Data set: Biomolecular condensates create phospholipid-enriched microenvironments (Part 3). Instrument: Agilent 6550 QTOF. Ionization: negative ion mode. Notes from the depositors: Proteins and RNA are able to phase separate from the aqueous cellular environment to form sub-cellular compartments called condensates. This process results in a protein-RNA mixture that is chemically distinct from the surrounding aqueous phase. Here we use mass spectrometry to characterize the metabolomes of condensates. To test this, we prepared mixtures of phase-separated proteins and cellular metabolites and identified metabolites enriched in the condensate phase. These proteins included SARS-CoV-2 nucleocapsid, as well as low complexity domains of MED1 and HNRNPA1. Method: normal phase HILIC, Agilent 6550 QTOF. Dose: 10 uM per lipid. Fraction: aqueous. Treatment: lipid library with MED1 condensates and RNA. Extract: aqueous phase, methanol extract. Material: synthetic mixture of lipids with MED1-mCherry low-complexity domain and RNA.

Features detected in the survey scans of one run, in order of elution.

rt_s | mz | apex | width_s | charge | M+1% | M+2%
1541 | 222.011 | 1.8e4 | 29 | - | - | -
1541 | 207.995 | 1.7e4 | 31 | - | - | -
1541 | 192.992 | 6.9e3 | 7 | - | - | -
1541 | 281.033 | 5.3e3 | 13 | - | - | -
1542 | 223.011 | 2.2e4 | 32 | - | - | -
1542 | 265.026 | 1.4e4 | 17 | - | - | -
1542 | 268.014 | 7.7e3 | 21 | - | - | -
1542 | 372.166 | 4.3e3 | 13 | - | - | -
1542 | 243.989 | 4.2e3 | 16 | - | - | -
1542 | 324.037 | 3.9e3 | 10 | - | - | -
1543 | 191.035 | 1.1e4 | 15 | - | - | -
1543 | 278.000 | 5.0e3 | 13 | - | - | -
1543 | 717.064 | 3.9e3 | 7 | - | - | -
1544 | 306.047 | 4.0e4 | 17 | - | - | -
1544 | 233.044 | 2.6e4 | 20 | - | - | -
1544 | 190.020 | 2.0e4 | 22 | - | - | -
1544 | 235.042 | 1.2e4 | 15 | - | - | -
1544 | 236.040 | 1.1e4 | 15 | - | - | -
1544 | 147.008 | 5.9e3 | 15 | - | - | -
1544 | 146.013 | 4.6e3 | 12 | - | - | -
1544 | 485.199 | 4.4e3 | 8 | - | - | -
1545 | 657.126 | 7.3e3 | 16 | - | - | -
1545 | 438.980 | 4.5e3 | 13 | - | - | -
1545 | 280.985 | 3.8e3 | 18 | - | - | -
1545 | 280.198 | 3.2e3 | 11 | - | - | -
1546 | 197.023 | 4.4e3 | 9 | - | - | -
1547 | 107.019 | 5.1e3 | 14 | - | - | -
1547 | 681.066 | 5.1e3 | 7 | - | - | -
1547 | 278.033 | 4.0e3 | 11 | - | - | -
1548 | 42.002 | 1.9e4 | 122 | - | - | -
1548 | 164.041 | 1.5e4 | 77 | - | - | -
1548 | 115.040 | 1.1e4 | 72 | - | - | -
1548 | 295.179 | 6.9e3 | 19 | - | - | -
1548 | 463.014 | 5.2e3 | 14 | - | - | -
1549 | 233.079 | 2.7e4 | 37 | 1 | 17 | -
1549 | 213.113 | 8.4e3 | 15 | - | - | -
1549 | 238.036 | 8.0e3 | 16 | - | - | -
1549 | 397.187 | 5.6e3 | 13 | - | - | -
1549 | 413.198 | 5.0e3 | 14 | - | - | -
1550 | 251.093 | 4.5e4 | 20 | 1 | 17 | -
1550 | 325.166 | 1.6e4 | 132 | - | - | -
1550 | 267.086 | 7.8e3 | 40 | - | - | -
1550 | 408.991 | 6.5e3 | 21 | - | - | -
1550 | 214.049 | 5.0e3 | 14 | - | - | -
1550 | 719.023 | 4.7e3 | 9 | - | - | -
1550 | 289.180 | 4.0e3 | 13 | - | - | -
1551 | 418.031 | 1.7e4 | 20 | 1 | 33 | -
1551 | 340.002 | 1.4e4 | 7 | - | - | -
1551 | 367.176 | 1.2e4 | 56 | - | - | -
1551 | 436.978 | 1.2e4 | 14 | 1 | 34 | -
1551 | 231.139 | 8.9e3 | 51 | - | - | -
1551 | 266.149 | 7.9e3 | 33 | - | - | -
1551 | 225.079 | 7.2e3 | 24 | - | - | -
1551 | 253.106 | 7.0e3 | 16 | - | - | -
1551 | 165.092 | 6.2e3 | 24 | - | - | -
1551 | 221.117 | 3.4e3 | 4 | - | - | -
1552 | 265.108 | 4.2e4 | 10 | 1 | 15 | -
1552 | 352.945 | 2.5e4 | 4 | - | - | -
1552 | 252.133 | 2.0e4 | 180 | - | - | -
1552 | 237.147 | 2.0e4 | 171 | - | - | -
1552 | 369.192 | 2.0e4 | 25 | 1 | 25 | -
1552 | 228.135 | 1.8e4 | 4 | - | - | -
1552 | 655.421 | 1.8e4 | 11 | 1 | 45 | -
1552 | 179.071 | 1.7e4 | 146 | - | - | -
1552 | 450.921 | 1.6e4 | 4 | - | - | -
1552 | 142.976 | 1.6e4 | 5 | - | - | -
1552 | 61.017 | 1.6e4 | 125 | - | - | -
1552 | 281.154 | 1.6e4 | 15 | - | - | -
1552 | 167.071 | 1.6e4 | 110 | - | - | -
1552 | 265.180 | 1.5e4 | 157 | - | - | -
1552 | 339.181 | 1.4e4 | 74 | - | - | -
1552 | 235.096 | 1.4e4 | 50 | - | - | -
1552 | 395.243 | 1.3e4 | 50 | - | - | -
1552 | 254.147 | 1.1e4 | 20 | - | - | -
1552 | 238.996 | 1.1e4 | 7 | - | - | -
1552 | 235.133 | 1.0e4 | 43 | - | - | -
1552 | 347.130 | 1.0e4 | 7 | - | - | -
1552 | 283.118 | 9.7e3 | 19 | - | - | -
1552 | 168.030 | 9.7e3 | 17 | - | - | -
1552 | 270.142 | 9.5e3 | 28 | - | - | -
1552 | 198.040 | 9.4e3 | 10 | - | - | -
1552 | 209.082 | 9.4e3 | 48 | - | - | -
1552 | 138.020 | 8.7e3 | 21 | - | - | -
1552 | 212.137 | 8.6e3 | 37 | - | - | -
1552 | 249.113 | 8.4e3 | 22 | - | - | -
1552 | 351.180 | 7.9e3 | 29 | - | - | -
1552 | 299.150 | 7.9e3 | 33 | - | - | -
1552 | 166.062 | 7.8e3 | 23 | - | - | -
1552 | 313.165 | 7.7e3 | 14 | - | - | -
1552 | 341.196 | 7.0e3 | 18 | - | - | -
1552 | 355.175 | 6.2e3 | 9 | - | - | -
1552 | 341.161 | 5.7e3 | 8 | - | - | -
1552 | 213.076 | 5.6e3 | 17 | - | - | -
1552 | 183.066 | 5.3e3 | 20 | - | - | -
1552 | 486.955 | 5.2e3 | 9 | - | - | -
1552 | 981.019 | 5.0e3 | 20 | - | - | -
1552 | 279.124 | 4.9e3 | 13 | - | - | -
1552 | 734.998 | 4.3e3 | 4 | - | - | -
1552 | 221.154 | 4.3e3 | 8 | - | - | -
1552 | 197.118 | 4.2e3 | 14 | - | - | -
1552 | 169.087 | 4.2e3 | 13 | - | - | -
1553 | 381.010 | 3.9e4 | 5 | - | - | -
1553 | 254.968 | 2.4e4 | 6 | - | - | -
1553 | 404.951 | 2.4e4 | 6 | - | - | -
1553 | 229.012 | 1.9e4 | 6 | - | - | -
1553 | 194.090 | 1.8e4 | 161 | - | - | -
1553 | 208.142 | 1.6e4 | 194 | - | - | -
1553 | 277.145 | 1.6e4 | 12 | - | - | -
1553 | 478.988 | 1.4e4 | 4 | - | - | -
1553 | 283.058 | 1.3e4 | 6 | - | - | -
1553 | 345.054 | 1.2e4 | 10 | - | - | -
1553 | 325.196 | 1.1e4 | 76 | - | - | -
1553 | 502.928 | 1.1e4 | 4 | - | - | -
1553 | 421.163 | 9.2e3 | 5 | - | - | -
1553 | 271.031 | 8.8e3 | 17 | - | - | -
1553 | 236.104 | 8.4e3 | 40 | - | - | -
1553 | 576.965 | 7.9e3 | 4 | - | - | -
1553 | 353.196 | 7.9e3 | 11 | - | - | -
1553 | 383.012 | 7.8e3 | 5 | - | - | -
1553 | 327.180 | 7.5e3 | 29 | - | - | -
1553 | 267.122 | 7.4e3 | 18 | - | - | -
1553 | 226.146 | 7.4e3 | 18 | - | - | -
1553 | 243.152 | 7.4e3 | 29 | - | - | -
1553 | 282.106 | 6.1e3 | 20 | - | - | -
1553 | 786.968 | 5.8e3 | 4 | - | - | -
1553 | 136.016 | 5.6e3 | 21 | - | - | -
1553 | 267.158 | 4.8e3 | 18 | - | - | -
1553 | 280.161 | 4.8e3 | 16 | - | - | -
1553 | 256.163 | 4.2e3 | 6 | - | - | -
1553 | 284.158 | 4.2e3 | 7 | - | - | -
1554 | 399.200 | 1.9e4 | 181 | - | - | -
1554 | 131.071 | 1.6e4 | 165 | - | - | -
1554 | 297.170 | 1.3e4 | 103 | - | - | -
1554 | 227.092 | 1.1e4 | 88 | - | - | -
1554 | 711.055 | 1.1e4 | 7 | - | - | -
1554 | 398.203 | 9.3e3 | 26 | - | - | -
1554 | 113.989 | 9.1e3 | 42 | - | - | -
1554 | 101.024 | 6.9e3 | 28 | - | - | -
1554 | 202.037 | 6.5e3 | 10 | - | - | -
1554 | 89.024 | 6.2e3 | 9 | - | - | -
1555 | 429.211 | 1.9e4 | 171 | - | - | -
1555 | 673.100 | 1.5e4 | 13 | - | - | -
1555 | 416.198 | 1.5e4 | 74 | - | - | -
1555 | 163.040 | 1.4e4 | 111 | - | - | -
1555 | 326.989 | 1.1e4 | 39 | - | - | -
1555 | 347.167 | 1.0e4 | 78 | - | - | -
1555 | 345.151 | 1.0e4 | 51 | - | - | -
1555 | 428.214 | 9.1e3 | 45 | - | - | -
1555 | 695.082 | 8.2e3 | 20 | - | - | -
1555 | 304.115 | 6.8e3 | 21 | - | - | -
1556 | 635.144 | 2.6e4 | 57 | - | - | -
1556 | 351.021 | 2.1e4 | 51 | - | - | -
1556 | 659.085 | 1.7e4 | 23 | - | - | -
1556 | 383.206 | 1.2e4 | 105 | - | - | -
1556 | 365.034 | 1.2e4 | 42 | - | - | -
1556 | 141.092 | 1.2e4 | 105 | - | - | -
1556 | 213.037 | 7.6e3 | 41 | - | - | -
1557 | 173.027 | 1.8e4 | 143 | - | - | -
1557 | 951.176 | 7.6e3 | 16 | - | - | -
1558 | 287.036 | 9.9e3 | 29 | - | - | -
1558 | 987.172 | 8.2e3 | 6 | - | - | -
1558 | 139.997 | 8.0e3 | 29 | - | - | -
1558 | 131.945 | 5.9e3 | 8 | - | - | -
1559 | 657.126 | 2.0e4 | 41 | - | - | -
1559 | 236.039 | 1.7e4 | 8 | - | - | -
1559 | 332.041 | 1.1e4 | 70 | - | - | -
1559 | 230.988 | 8.3e3 | 52 | - | - | -
1559 | 649.159 | 7.8e3 | 18 | - | - | -
1559 | 636.147 | 7.5e3 | 12 | - | - | -
1559 | 172.030 | 7.1e3 | 29 | - | - | -
1560 | 158.940 | 1.1e4 | 68 | - | - | -
1560 | 197.022 | 7.5e3 | 9 | - | - | -
1560 | 143.034 | 7.4e3 | 39 | - | - | -
1560 | 674.040 | 7.1e3 | 7 | - | - | -
1560 | 204.033 | 7.0e3 | 36 | - | - | -
1560 | 323.002 | 5.8e3 | 8 | - | - | -
1561 | 326.994 | 1.1e4 | 6 | - | - | -
1562 | 351.045 | 1.3e4 | 46 | - | - | -
1562 | 203.946 | 8.2e3 | 32 | - | - | -
1562 | 644.114 | 7.6e3 | 10 | - | - | -
1562 | 408.994 | 7.1e3 | 10 | - | - | -
1562 | 285.077 | 7.1e3 | 11 | - | - | -
1562 | 183.004 | 6.9e3 | 36 | - | - | -
1563 | 308.106 | 7.5e3 | 22 | - | - | -
1564 | 147.030 | 9.4e3 | 68 | - | - | -
1564 | 157.060 | 8.0e3 | 10 | - | - | -
1564 | 285.170 | 7.7e3 | 43 | - | - | -
1564 | 239.201 | 7.1e3 | 11 | - | - | -
1564 | 679.108 | 6.3e3 | 9 | - | - | -
1565 | 296.009 | 1.5e4 | 119 | - | - | -
1565 | 288.034 | 1.3e4 | 72 | - | - | -
1566 | 355.026 | 1.2e4 | 66 | - | - | -
1566 | 165.020 | 1.0e4 | 13 | - | - | -
1566 | 289.030 | 9.9e3 | 48 | - | - | -
1566 | 339.017 | 9.3e3 | 50 | - | - | -
1566 | 192.991 | 8.6e3 | 18 | - | - | -
1567 | 145.042 | 2.0e4 | 7 | - | - | -
1567 | 248.040 | 9.9e3 | 64 | - | - | -
1567 | 167.016 | 6.9e3 | 20 | - | - | -
1568 | 971.199 | 9.5e3 | 30 | - | - | -
